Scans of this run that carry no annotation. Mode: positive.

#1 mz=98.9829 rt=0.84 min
LARGE [above 40% of base peak]: 62.9631, 80.9737, 98.9841
MEDIUM [10-40%]: 46.9681
SMALL [below 10%]: 84.0435

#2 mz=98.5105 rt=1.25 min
LARGE [above 40% of base peak]: 62.9632, 80.9736
MEDIUM [10-40%]: 46.9688

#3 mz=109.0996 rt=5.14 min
LARGE [above 40% of base peak]: 57.9349, 77.9989, 78.9989, 87.0042, 88.0044
MEDIUM [10-40%]: 55.9345, 68.9940, 72.9370, 81.9373, 82.9964, 83.9970, 89.0015, 96.0095, 97.0092, 98.0004
SMALL [below 10%]: 59.9299, 71.9398, 77.0002, 79.9432, 79.9972, 93.9984, 99.9481

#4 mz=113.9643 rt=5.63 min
LARGE [above 40% of base peak]: 57.9348, 78.9981, 88.0044, 89.0017
MEDIUM [10-40%]: 55.9350, 59.9309, 72.9373, 79.9963, 83.9961, 84.9944, 90.0002, 97.0096, 98.0010, 106.0144
SMALL [below 10%]: 60.0450, 84.9459, 85.9929, 93.0027, 97.9515, 99.0003, 100.9574

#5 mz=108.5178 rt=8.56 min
LARGE [above 40% of base peak]: 57.9349, 78.9991, 88.0044, 97.0097
MEDIUM [10-40%]: 83.9967, 87.0044, 97.9999
SMALL [below 10%]: 55.9345, 59.9301, 65.9923, 72.9370, 77.9989, 79.9974, 82.9971, 84.9458, 89.0027, 93.0024, 98.9614, 106.0152

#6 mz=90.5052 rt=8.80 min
LARGE [above 40% of base peak]: 57.9350
MEDIUM [10-40%]: 59.9303, 88.0047, 89.0008
SMALL [below 10%]: 71.9403, 72.9371, 74.9979, 78.9992, 85.9361

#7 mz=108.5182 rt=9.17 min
LARGE [above 40% of base peak]: 57.9349, 78.9991, 88.0043, 97.0095
MEDIUM [10-40%]: 83.9973, 98.0002
SMALL [below 10%]: 59.9305, 69.9935, 77.9992, 79.9962, 84.9457, 84.9952, 87.0042, 89.0022, 93.0026, 98.9613, 106.0140

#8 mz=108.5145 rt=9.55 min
LARGE [above 40% of base peak]: 57.9347, 78.9989, 88.0042, 97.0097
MEDIUM [10-40%]: 83.9967, 89.0024, 98.0005
SMALL [below 10%]: 59.9300, 69.9939, 77.9995, 79.9961, 84.9942, 87.0041, 93.0023, 98.9613, 106.0146

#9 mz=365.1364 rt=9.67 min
LARGE [above 40% of base peak]: 365.1352
MEDIUM [10-40%]: 184.0720
SMALL [below 10%]: 81.0581, 105.0338, 243.1017, 262.2507, 264.2691

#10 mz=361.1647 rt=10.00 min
LARGE [above 40% of base peak]: 105.0334, 163.0752
MEDIUM [10-40%]: 164.0792, 211.0257, 223.0259
SMALL [below 10%]: 77.0382, 98.9731, 106.0373, 122.9745, 131.0001, 140.9846, 142.9802, 142.9971, 148.9887, 150.9805, 152.9764, 152.9951, 153.9910, 163.9886, 164.9959, 166.9969, 168.9798, 168.9967, 170.9965, 176.9953, 178.9932, 182.9943, 184.9871, 185.0101, 199.0263, 213.0219, 225.0351, 249.0413, 263.0586, 265.0688, 361.1681

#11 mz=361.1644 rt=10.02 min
LARGE [above 40% of base peak]: 105.0335, 163.0755
MEDIUM [10-40%]: 164.0783
SMALL [below 10%]: 77.0382, 106.0365, 140.9849, 148.9887, 150.9804, 154.9984, 163.9893, 164.9966, 170.9962, 176.9950, 184.9865, 185.0092, 187.0062, 199.0000, 211.0263, 213.0218, 223.0271, 232.0761, 263.0586, 361.1664

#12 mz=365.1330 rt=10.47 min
LARGE [above 40% of base peak]: 365.1360
MEDIUM [10-40%]: 184.0731
SMALL [below 10%]: 71.0837, 125.0001, 243.1011, 262.2540, 264.2697

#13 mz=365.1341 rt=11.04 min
LARGE [above 40% of base peak]: 365.1360
MEDIUM [10-40%]: 184.0738
SMALL [below 10%]: 82.0638, 86.0970, 98.9844, 105.0347, 106.0378, 124.9990, 163.0756, 185.0777, 243.1008, 262.2538, 263.2586, 264.2687, 265.2697

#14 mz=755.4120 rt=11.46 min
LARGE [above 40% of base peak]: 337.1048
MEDIUM [10-40%]: 184.0744, 338.1091

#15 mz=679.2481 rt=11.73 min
LARGE [above 40% of base peak]: 337.1045, 365.1361
MEDIUM [10-40%]: 366.1391
SMALL [below 10%]: 338.1083

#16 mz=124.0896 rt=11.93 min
LARGE [above 40% of base peak]: 42.0341, 124.0867
MEDIUM [10-40%]: 83.0613
SMALL [below 10%]: 80.0490, 122.0964

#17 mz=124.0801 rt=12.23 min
LARGE [above 40% of base peak]: 42.0340
MEDIUM [10-40%]: 83.0612
SMALL [below 10%]: 62.9290, 122.0962

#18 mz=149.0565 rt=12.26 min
LARGE [above 40% of base peak]: 64.9273, 105.0334, 133.9599, 149.0601
MEDIUM [10-40%]: 77.0383, 105.9541, 106.0359, 123.9644
SMALL [below 10%]: 62.9290

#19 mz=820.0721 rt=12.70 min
LARGE [above 40% of base peak]: 184.0735
MEDIUM [10-40%]: 86.0967, 146.9816
SMALL [below 10%]: 162.9569, 185.0755, 621.4814, 645.4882, 646.4915, 647.4934, 782.5609, 804.5510, 806.5673, 807.5723, 808.5874

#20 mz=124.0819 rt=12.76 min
LARGE [above 40% of base peak]: 42.0342
MEDIUM [10-40%]: 83.0605
SMALL [below 10%]: 62.9292, 122.0975

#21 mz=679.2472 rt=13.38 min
LARGE [above 40% of base peak]: 337.1046, 365.1369
MEDIUM [10-40%]: 366.1411
SMALL [below 10%]: 338.1080, 367.1425

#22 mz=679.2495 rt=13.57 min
LARGE [above 40% of base peak]: 337.1054, 365.1370
MEDIUM [10-40%]: 366.1404
SMALL [below 10%]: 338.1057, 367.1415

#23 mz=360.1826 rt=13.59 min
LARGE [above 40% of base peak]: 105.0337, 163.0754
MEDIUM [10-40%]: 164.0781
SMALL [below 10%]: 46.0653, 77.0383, 106.0365

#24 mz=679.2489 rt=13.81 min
LARGE [above 40% of base peak]: 337.1049, 365.1362
MEDIUM [10-40%]: 338.1084, 366.1387

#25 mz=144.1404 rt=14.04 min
LARGE [above 40% of base peak]: 62.9291, 88.0760, 121.9662, 131.9624
MEDIUM [10-40%]: 64.9277, 103.9555, 123.9655, 133.9606
SMALL [below 10%]: 57.0706, 71.0500, 89.0799, 105.9536, 112.0870

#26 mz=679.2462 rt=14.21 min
LARGE [above 40% of base peak]: 337.1046, 365.1353
MEDIUM [10-40%]: 366.1384
SMALL [below 10%]: 338.1074

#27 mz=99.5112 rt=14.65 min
LARGE [above 40% of base peak]: 57.9351, 78.9991, 88.0042
MEDIUM [10-40%]: 59.9302, 74.9377, 79.9969, 83.9963, 89.0022, 97.0094, 98.0014
SMALL [below 10%]: 55.0415, 56.9643, 61.0078, 61.9278, 69.9937, 76.9332, 84.9460, 84.9947, 90.0013, 93.0017, 97.9534

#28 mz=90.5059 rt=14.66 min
LARGE [above 40% of base peak]: 57.9352, 59.9302
MEDIUM [10-40%]: 78.9992, 88.0040
SMALL [below 10%]: 60.9302, 61.9284, 74.9380, 79.9968, 83.9383, 83.9971, 84.9456, 89.0018

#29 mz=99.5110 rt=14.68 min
LARGE [above 40% of base peak]: 57.9348, 78.9992, 88.0045
MEDIUM [10-40%]: 56.9649, 59.9305, 61.0076, 70.0130, 74.9373, 76.9328, 79.0183, 79.9961, 83.9970, 84.9945, 88.0238, 89.0021, 97.0098, 98.0014
SMALL [below 10%]: 65.9652, 69.9941, 70.9901, 74.9977, 78.0003, 84.9457, 93.0020, 93.9992

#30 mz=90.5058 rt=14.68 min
LARGE [above 40% of base peak]: 57.9349, 59.9304
MEDIUM [10-40%]: 78.9997, 88.0046
SMALL [below 10%]: 54.9380, 60.9307, 61.9280, 65.9925, 74.9380, 79.9962, 83.9380, 83.9984, 84.9454, 89.0021

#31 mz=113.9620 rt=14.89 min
LARGE [above 40% of base peak]: 57.9349, 78.9990, 88.0045
MEDIUM [10-40%]: 59.9303, 72.9374, 79.9969, 83.9969, 84.9946, 89.0022, 93.0026, 97.0099, 98.0026, 98.9981
SMALL [below 10%]: 55.9345, 61.9282, 62.9294, 67.9344, 69.9937, 71.9294, 71.9407, 74.9368, 80.9961, 81.9955, 84.9469, 90.0014, 91.0014, 94.0000, 98.9624, 106.0150, 113.9644

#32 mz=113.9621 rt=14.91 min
LARGE [above 40% of base peak]: 57.9350, 78.9992, 88.0046, 89.0018
MEDIUM [10-40%]: 59.9302, 72.9371, 79.9970, 83.9972, 93.0026, 97.0097, 98.0014, 98.9983
SMALL [below 10%]: 55.9347, 60.0448, 61.9280, 63.9284, 67.9348, 69.9932, 71.9298, 81.9958, 84.9461, 84.9941, 85.9939, 90.0004, 91.0014, 92.0015, 94.0005, 98.9606, 101.9489, 106.0149

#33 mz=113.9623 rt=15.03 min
LARGE [above 40% of base peak]: 57.9348, 72.9372, 78.9992, 88.0043
MEDIUM [10-40%]: 55.9343, 59.9304, 79.9973, 83.9972, 89.0019, 97.0102, 98.9986
SMALL [below 10%]: 61.9282, 67.9343, 69.9945, 70.9416, 71.9294, 74.9356, 83.9365, 84.9947, 90.0007, 90.9471, 93.0025, 93.9999, 98.0038, 98.9613, 100.9429, 106.0157, 108.9617, 113.9635

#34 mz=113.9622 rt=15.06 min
LARGE [above 40% of base peak]: 57.9349, 72.9371, 78.9992, 88.0043
MEDIUM [10-40%]: 55.9344, 59.9302, 79.9969, 83.9967, 89.0023, 97.0097, 98.0023
SMALL [below 10%]: 61.9271, 67.9347, 70.9419, 71.9291, 84.9946, 90.9481, 91.0014, 93.0022, 98.9611, 98.9986, 100.9442, 108.9605, 113.9637

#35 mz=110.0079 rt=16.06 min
LARGE [above 40% of base peak]: 77.9990, 87.0042
MEDIUM [10-40%]: 55.9345, 57.9348, 68.9935, 72.9372, 77.0017, 78.9989, 81.9374, 82.9970, 88.0049, 96.0095, 97.0010, 99.9485
SMALL [below 10%]: 42.0337, 59.9306, 67.9967, 79.9967, 83.9960, 86.0065, 89.0017, 97.9994

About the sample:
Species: Mus musculus
Acquired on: impact II
Method: reversed-phase C18, positive mode, Impact II QTOF
Dataset: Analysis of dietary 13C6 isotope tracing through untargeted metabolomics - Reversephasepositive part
